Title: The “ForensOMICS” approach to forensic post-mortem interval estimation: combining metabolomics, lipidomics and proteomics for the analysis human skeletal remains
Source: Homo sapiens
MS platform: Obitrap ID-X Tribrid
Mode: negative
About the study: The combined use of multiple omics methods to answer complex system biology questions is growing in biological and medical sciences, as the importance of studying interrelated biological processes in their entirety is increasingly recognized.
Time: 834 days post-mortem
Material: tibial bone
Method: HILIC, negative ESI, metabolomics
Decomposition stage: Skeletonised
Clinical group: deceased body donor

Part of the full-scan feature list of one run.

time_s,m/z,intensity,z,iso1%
232,721.510,4.1e4,-,-
232,483.300,4.0e4,-,-
232,605.440,4.0e4,-,-
232,519.326,4.0e4,-,-
232,1110.653,3.9e4,-,-
232,512.297,3.9e4,-,-
232,712.518,3.4e4,-,-
233,748.520,1.2e5,-,-
233,558.287,1.0e5,1,37
233,473.362,5.7e4,1,38
233,576.342,9.5e4,1,44
233,663.502,6.0e4,-,-
233,434.281,5.1e4,1,31
234,461.300,1.8e5,1,30
234,382.273,1.2e5,1,29
234,1100.625,7.9e4,1,77
234,1047.862,6.8e4,1,84
234,517.342,5.9e4,1,48
234,447.346,4.5e4,1,34
234,1109.649,3.9e4,-,-
234,681.539,3.4e4,-,-
234,1073.605,1.9e5,1,63
234,452.268,1.3e5,1,41
234,1083.634,1.2e5,1,68
234,566.245,1.1e5,1,42
234,442.240,8.0e4,1,29
234,482.250,5.7e4,1,35
234,1099.621,5.7e4,-,-
234,483.382,5.3e4,-,-
234,693.492,4.6e4,-,-
234,1197.610,4.6e4,1,53
234,1075.888,4.1e4,1,71
234,531.370,3.5e4,-,-
235,404.234,6.2e4,-,-
235,484.378,5.8e4,-,-
235,528.240,5.1e4,1,45
235,549.323,4.2e4,-,-
236,547.316,7.7e4,1,38
236,537.323,4.9e4,-,-
236,781.545,3.8e4,-,-
